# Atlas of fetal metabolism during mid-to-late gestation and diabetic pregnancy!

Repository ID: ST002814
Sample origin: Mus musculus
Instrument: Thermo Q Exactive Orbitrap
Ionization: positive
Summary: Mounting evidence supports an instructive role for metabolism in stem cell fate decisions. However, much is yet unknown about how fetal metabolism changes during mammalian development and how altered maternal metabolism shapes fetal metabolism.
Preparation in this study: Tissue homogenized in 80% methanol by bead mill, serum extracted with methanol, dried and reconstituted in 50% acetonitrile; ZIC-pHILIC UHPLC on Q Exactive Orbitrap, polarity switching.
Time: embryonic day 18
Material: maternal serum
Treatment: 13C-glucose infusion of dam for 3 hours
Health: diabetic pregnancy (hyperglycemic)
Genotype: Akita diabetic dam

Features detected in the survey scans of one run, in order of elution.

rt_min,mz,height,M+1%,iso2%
15.25,289.9328,6.8e3,-,-
15.25,496.8682,5.9e3,-,-
15.30,193.0942,8.6e4,-,-
15.30,274.9930,3.8e4,-,-
15.30,454.8672,1.3e4,-,-
15.30,294.0240,1.1e4,-,-
15.30,212.0807,1.0e4,-,-
15.30,414.8751,8.1e3,-,-
15.30,155.9897,7.0e3,-,-
15.30,235.9769,7.0e3,-,-
15.30,275.9423,6.2e3,-,-
15.30,252.0481,5.8e3,-,-
15.30,335.9435,5.4e3,-,-
15.30,135.0801,5.2e3,-,-
15.30,445.1625,4.4e3,-,-
15.37,198.0004,4.4e4,-,-
15.37,233.9669,2.2e4,-,-
15.37,173.0164,2.0e4,-,-
15.37,256.9826,1.3e4,-,-
15.37,280.9826,1.0e4,-,-
15.37,199.9795,8.8e3,-,-
15.37,156.0022,7.2e3,-,-
15.37,316.9899,6.9e3,-,-
15.37,224.1275,6.7e3,-,-
15.37,367.9099,6.3e3,-,-
15.37,471.8817,5.7e3,-,-
15.37,220.1769,4.9e3,-,-
15.37,447.9237,4.7e3,-,-
15.37,390.0111,4.5e3,-,-
15.37,191.1272,4.4e3,-,-
15.42,197.0163,9.1e4,-,-
15.42,209.0681,4.6e4,-,-
15.42,250.9933,4.4e4,-,-
15.42,375.9359,3.6e4,-,-
15.42,378.8990,3.1e4,-,-
15.42,251.9772,3.1e4,-,-
15.42,235.0796,2.7e4,-,-
15.42,269.0036,1.6e4,-,-
15.42,221.0162,1.3e4,-,-
15.42,545.9966,1.1e4,-,-
15.42,144.0425,7.9e3,-,-
15.42,352.9360,7.7e3,-,-
15.42,352.9195,7.7e3,-,-
15.42,122.0599,6.9e3,-,-
15.42,180.0023,6.8e3,-,-
15.42,118.0516,6.0e3,-,-
15.42,585.9886,5.5e3,-,-
15.42,394.9667,5.4e3,-,-
15.42,300.2005,4.8e3,-,-
15.42,166.0970,4.6e3,-,-
15.42,187.0959,4.6e3,-,-
15.48,203.0520,1.4e4,-,-
15.48,216.0472,1.3e4,-,-
15.48,390.8755,7.4e3,-,-
15.48,195.9766,6.5e3,-,-
15.48,144.1379,6.2e3,-,-
15.48,174.1484,4.8e3,-,-
15.54,212.0109,3.2e4,-,-
15.54,298.9582,5.9e3,-,-
15.54,436.8569,4.8e3,-,-
15.54,186.1232,4.6e3,-,-
15.60,234.0762,4.1e5,-,-
15.60,143.0392,1.5e5,-,-
15.60,119.0395,8.2e4,-,-
15.60,273.9590,8.2e4,-,-
15.60,297.9590,5.6e4,-,-
15.60,374.9018,5.6e4,13,-
15.60,418.8915,4.8e4,15,-
15.60,452.8789,2.6e4,-,-
15.60,274.9429,2.5e4,-,-
15.60,300.9215,1.8e4,-,-
15.60,536.8608,1.4e4,-,-
15.60,180.9034,1.3e4,-,-
15.60,538.8371,1.1e4,-,-
15.60,215.1633,1.1e4,-,-
15.60,218.9355,8.7e3,-,-
15.60,434.8652,8.5e3,-,-
15.60,450.0087,7.9e3,-,-
15.60,153.0905,6.8e3,-,-
15.60,462.8806,6.7e3,-,-
15.60,572.8240,6.7e3,-,-
15.60,312.8987,5.9e3,-,-
15.60,126.0548,5.9e3,-,-
15.60,95.0606,5.8e3,-,-
15.60,299.9558,5.6e3,-,-
15.60,275.9557,5.5e3,-,-
15.60,91.0539,5.0e3,-,-
15.60,356.8883,5.0e3,-,-
15.60,124.0391,4.9e3,-,-
15.60,262.9059,4.9e3,-,-
15.60,360.9010,4.8e3,-,-
15.60,196.1173,4.4e3,-,-
15.60,159.1012,4.3e3,-,-
15.66,250.0500,7.8e4,-,-
15.66,202.0680,3.5e4,16,-
15.66,126.0524,2.2e4,-,-
15.66,222.9454,1.1e4,-,-
15.66,476.8503,9.0e3,-,-
15.66,218.0418,6.0e3,-,-
15.66,335.1562,5.3e3,-,-
15.66,138.0546,4.8e3,-,-
15.72,162.0701,1.2e4,-,-
15.72,215.0758,1.1e4,-,-
15.72,178.9681,1.1e4,-,-
15.72,140.9587,8.8e3,-,-
15.72,208.0884,6.3e3,-,-
15.72,145.0967,6.2e3,-,-
15.72,163.0748,5.0e3,-,-
15.77,219.9821,4.8e4,-,-
15.77,195.9823,3.7e4,-,-
15.77,438.8387,1.7e4,-,-
15.77,120.0235,1.3e4,-,-
15.77,258.9790,8.0e3,-,-
15.77,240.9176,7.3e3,-,-
15.77,212.0687,6.1e3,-,-
15.77,376.8896,4.7e3,-,-
15.84,458.8841,1.1e4,-,-
15.84,344.8915,5.4e3,-,-
15.89,164.9202,7.3e3,-,-
15.89,522.8214,7.0e3,-,-
15.89,272.0319,5.0e3,-,-
15.89,178.9557,4.3e3,-,-
15.95,196.9663,1.3e4,-,-
15.95,160.9009,7.6e3,-,-
15.95,212.0723,7.3e3,-,-
16.01,164.9296,7.9e4,-,-
16.01,296.9249,4.3e4,-,-
16.01,340.9144,3.3e4,-,-
16.01,242.9063,1.1e4,-,-
16.01,142.0261,9.8e3,-,-
16.01,188.0266,9.0e3,-,-
16.01,212.1147,8.2e3,-,-
16.01,544.8019,7.7e3,-,-
16.01,251.0535,5.9e3,-,-
16.01,255.0682,5.5e3,-,-
16.01,398.8726,5.1e3,-,-
16.01,220.8955,4.9e3,-,-
16.01,242.8774,4.8e3,-,-
16.01,187.0959,4.7e3,-,-
16.01,200.8934,4.2e3,-,-
16.01,187.1325,4.0e3,-,-
16.07,144.9270,1.5e5,-,-
16.07,218.9480,3.9e4,-,-
16.07,422.8628,2.4e4,-,-
16.07,524.8552,1.7e4,-,-
16.07,159.9952,1.5e4,-,-
16.07,384.9040,1.3e4,-,-
16.07,266.9137,1.1e4,-,-
16.07,440.8741,1.1e4,-,-
16.07,163.0289,1.1e4,-,-
16.07,117.0698,9.5e3,-,-
16.07,300.9089,7.0e3,-,-
16.07,102.0131,6.7e3,-,-
16.07,202.9329,6.6e3,-,-
16.07,216.1226,4.4e3,-,-
16.13,184.9194,6.6e4,-,-
16.13,250.8907,3.4e4,-,-
16.13,362.8962,2.8e4,-,-
16.13,406.8859,2.7e4,-,-
16.13,204.9220,1.6e4,-,-
16.13,262.9370,1.4e4,-,-
16.13,528.8270,1.3e4,-,-
16.13,462.8554,1.2e4,-,-
16.13,306.9271,1.2e4,-,-
16.13,608.8374,1.1e4,-,-
16.13,384.8782,9.5e3,-,-
16.13,490.8678,8.8e3,-,-
16.13,246.9221,7.4e3,-,-
16.13,252.0242,5.8e3,-,-
16.13,400.8550,5.8e3,-,-
16.13,300.8966,5.8e3,-,-
16.13,204.9123,4.9e3,-,-
16.19,186.9113,3.6e4,-,-
16.19,226.9035,3.6e4,-,-
16.19,266.8959,2.1e4,-,-
16.19,362.0216,1.7e4,-,-
16.19,328.9087,1.7e4,-,-
16.19,284.9191,1.4e4,-,-
16.19,141.0906,1.3e4,-,-
16.19,396.8728,1.2e4,-,-
16.19,402.0142,1.2e4,-,-
16.19,306.9005,1.0e4,-,-
16.19,450.8492,9.7e3,-,-
16.19,356.8545,9.5e3,-,-
16.19,424.0217,9.3e3,-,-
16.19,225.9664,8.5e3,-,-
16.19,310.9108,8.2e3,-,-
16.19,248.9113,7.5e3,-,-
16.19,692.8185,7.2e3,-,-
16.19,550.8097,6.5e3,-,-
16.19,331.9302,5.4e3,-,-
16.19,124.0391,4.5e3,-,-
16.25,378.8778,2.2e4,-,-
16.25,145.0184,1.4e4,-,-
16.25,542.8546,1.1e4,-,-
16.25,162.1120,6.3e3,-,-
16.25,300.2003,5.3e3,-,-
16.30,216.0658,1.2e4,-,-
16.30,212.1482,1.1e4,-,-
16.30,121.0187,9.1e3,-,-
